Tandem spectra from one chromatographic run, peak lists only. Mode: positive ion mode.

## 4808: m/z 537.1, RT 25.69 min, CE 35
++++, > 60 %: m/z 361.2

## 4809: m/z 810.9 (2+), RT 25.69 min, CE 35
++++, > 60 %: m/z 736.6
+++, 25–60 %: m/z 679.9
++, 5–25 %: m/z 665.9, 666.7, 680.5, 722.3, 723.0, 737.5, 787.8, 788.6, 793.1, 1065.4, 1164.6, 1165.6, 1221.6
+, ≤ 5 %: m/z 727.7, 994.4, 1066.4

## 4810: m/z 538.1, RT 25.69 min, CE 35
++++, > 60 %: m/z 362.2
+++, 25–60 %: m/z 361.3

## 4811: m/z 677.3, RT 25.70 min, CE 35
++++, > 60 %: m/z 659.4
+++, 25–60 %: m/z 520.0, 638.1, 645.2
++, 5–25 %: m/z 240.1, 244.3, 305.3, 398.8, 474.5, 494.0, 495.4, 501.0, 520.7, 522.4, 538.1, 540.2, 627.3, 641.5

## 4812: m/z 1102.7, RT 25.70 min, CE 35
++++, > 60 %: m/z 665.3, 666.3
+++, 25–60 %: m/z 486.3, 647.3, 648.4, 1084.6
++, 5–25 %: m/z 339.3, 372.2, 485.4, 504.3, 607.1, 608.3, 891.7, 892.5, 893.5, 1043.7, 1044.4, 1083.5

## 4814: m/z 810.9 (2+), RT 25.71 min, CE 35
++++, > 60 %: m/z 736.6
+++, 25–60 %: m/z 680.1
++, 5–25 %: m/z 665.9, 666.6, 681.0, 722.5, 737.4, 788.1, 793.3, 1065.5, 1164.6, 1165.5, 1221.5
+, ≤ 5 %: m/z 794.1, 801.6, 994.5, 1066.4, 1222.6

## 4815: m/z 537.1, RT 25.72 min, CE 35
++++, > 60 %: m/z 361.2

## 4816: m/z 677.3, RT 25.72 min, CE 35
++++, > 60 %: m/z 659.2
+++, 25–60 %: m/z 520.2, 641.2, 645.3
++, 5–25 %: m/z 257.4, 276.4, 318.7, 341.1, 396.3, 462.2, 521.2, 522.1, 546.9, 599.4, 600.8, 605.4, 627.2, 643.2

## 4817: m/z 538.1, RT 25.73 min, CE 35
++++, > 60 %: m/z 362.1
+++, 25–60 %: m/z 361.2

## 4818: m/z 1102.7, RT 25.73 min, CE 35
++++, > 60 %: m/z 665.3, 666.3
+++, 25–60 %: m/z 647.3, 1084.6
++, 5–25 %: m/z 339.4, 485.4, 486.3, 504.2, 607.3, 608.4, 648.3, 892.3, 970.3, 971.5, 1043.4, 1044.0, 1044.6, 1083.6

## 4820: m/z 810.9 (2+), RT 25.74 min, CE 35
++++, > 60 %: m/z 736.6
+++, 25–60 %: m/z 680.1
++, 5–25 %: m/z 666.0, 680.8, 722.6, 737.4, 788.1, 793.6, 1065.6, 1164.6, 1165.6, 1221.5
+, ≤ 5 %: m/z 727.7, 728.5, 994.4, 995.5, 1066.6, 1222.6

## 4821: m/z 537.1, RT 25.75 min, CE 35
++++, > 60 %: m/z 361.2

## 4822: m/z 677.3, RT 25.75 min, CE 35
++++, > 60 %: m/z 659.2
+++, 25–60 %: m/z 645.3
++, 5–25 %: m/z 221.3, 464.6, 491.2, 497.7, 510.3, 520.1, 609.6, 618.5, 627.1, 629.3, 633.1, 641.2
+, ≤ 5 %: m/z 287.3, 429.3, 597.3, 613.4

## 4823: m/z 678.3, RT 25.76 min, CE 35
++++, > 60 %: m/z 646.1, 660.4
+++, 25–60 %: m/z 310.2, 455.5
++, 5–25 %: m/z 299.2, 374.6, 485.7, 504.5, 515.2, 521.3, 522.5, 525.4, 581.5, 605.1, 609.1, 628.8, 642.5, 662.4

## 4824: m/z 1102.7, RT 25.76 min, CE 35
++++, > 60 %: m/z 665.3, 666.2, 1084.5
+++, 25–60 %: m/z 486.3, 647.3, 648.4, 1044.4
++, 5–25 %: m/z 339.3, 485.3, 487.3, 504.2, 607.3, 608.3, 633.4, 891.6, 892.4, 971.5, 1083.5

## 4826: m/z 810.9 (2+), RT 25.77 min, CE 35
++++, > 60 %: m/z 736.6
+++, 25–60 %: m/z 679.9, 680.6
++, 5–25 %: m/z 666.1, 722.7, 737.5, 788.1, 793.2, 1065.5, 1164.5, 1165.5, 1221.6
+, ≤ 5 %: m/z 308.3, 727.7, 801.7, 994.5, 1066.6, 1222.6

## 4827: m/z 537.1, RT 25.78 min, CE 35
++++, > 60 %: m/z 361.2

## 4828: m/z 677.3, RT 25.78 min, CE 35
++++, > 60 %: m/z 645.2, 659.2
+++, 25–60 %: m/z 627.2
++, 5–25 %: m/z 232.2, 237.3, 317.1, 334.3, 361.4, 401.1, 436.2, 462.3, 476.5, 502.1, 520.4, 524.8, 609.4, 635.1, 641.4

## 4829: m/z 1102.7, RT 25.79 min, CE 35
++++, > 60 %: m/z 665.4, 666.3
+++, 25–60 %: m/z 647.3, 1084.6
++, 5–25 %: m/z 339.3, 485.3, 486.3, 487.4, 607.3, 608.4, 648.4, 891.5, 892.6, 893.4, 971.5, 1043.4, 1044.5, 1083.8

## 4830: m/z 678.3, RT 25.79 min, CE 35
++++, > 60 %: m/z 646.3, 660.3
+++, 25–60 %: m/z 508.2
++, 5–25 %: m/z 340.5, 433.6, 438.4, 502.3, 514.9, 519.4, 521.5, 523.0, 525.3, 580.3, 593.5, 624.3, 628.1, 632.0, 641.9

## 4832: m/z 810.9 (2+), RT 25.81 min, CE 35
++++, > 60 %: m/z 736.6
+++, 25–60 %: m/z 680.1, 1164.6
++, 5–25 %: m/z 665.8, 666.6, 680.9, 722.5, 737.6, 788.1, 793.2, 1065.5, 1165.6, 1221.6, 1222.6
+, ≤ 5 %: m/z 308.3, 727.7, 789.0, 1066.5

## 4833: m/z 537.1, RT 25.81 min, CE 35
++++, > 60 %: m/z 361.1

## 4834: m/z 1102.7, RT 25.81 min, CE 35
++++, > 60 %: m/z 665.3, 666.3
+++, 25–60 %: m/z 647.3, 648.3, 1084.7
++, 5–25 %: m/z 339.3, 485.3, 486.3, 607.4, 608.3, 891.4, 892.5, 971.5, 1043.9, 1044.6, 1083.6
+, ≤ 5 %: m/z 504.3, 893.5

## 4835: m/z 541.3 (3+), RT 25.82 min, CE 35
++++, > 60 %: m/z 736.8
++, 5–25 %: m/z 491.6, 509.9, 680.4
+, ≤ 5 %: m/z 482.2, 498.1, 525.7

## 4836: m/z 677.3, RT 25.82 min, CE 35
++++, > 60 %: m/z 645.2, 659.4
+++, 25–60 %: m/z 627.3
++, 5–25 %: m/z 337.3, 357.4, 506.6, 519.9, 522.2, 609.5, 641.0, 667.9
+, ≤ 5 %: m/z 225.3, 325.4, 348.2, 493.1, 501.2, 601.4, 660.3

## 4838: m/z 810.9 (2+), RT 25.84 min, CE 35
++++, > 60 %: m/z 680.1, 736.3, 737.0
+++, 25–60 %: m/z 666.0, 788.1, 1164.5
++, 5–25 %: m/z 680.9, 722.6, 727.7, 792.9, 793.6, 801.8, 994.5, 1065.5, 1165.6, 1221.6, 1222.6
+, ≤ 5 %: m/z 1066.5

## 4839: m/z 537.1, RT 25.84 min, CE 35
++++, > 60 %: m/z 361.2

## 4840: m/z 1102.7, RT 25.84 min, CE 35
++++, > 60 %: m/z 665.3, 666.4
+++, 25–60 %: m/z 485.3, 647.3, 1084.7
++, 5–25 %: m/z 339.3, 372.3, 486.3, 607.2, 648.3, 892.4, 893.3, 971.5, 1043.4, 1044.4, 1083.6
+, ≤ 5 %: m/z 608.5, 891.4

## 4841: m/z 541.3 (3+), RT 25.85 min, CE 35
++++, > 60 %: m/z 736.9
++, 5–25 %: m/z 491.6, 509.9
+, ≤ 5 %: m/z 498.1, 525.8, 680.2

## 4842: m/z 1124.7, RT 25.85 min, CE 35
++++, > 60 %: m/z 1065.6, 1066.6
++, 5–25 %: m/z 994.6, 995.6, 1105.8, 1106.7
+, ≤ 5 %: m/z 863.5, 864.6, 1037.7, 1038.6, 1095.6, 1096.6

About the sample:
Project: Comparison of leaf metabolites among spinach varieties 2
Repository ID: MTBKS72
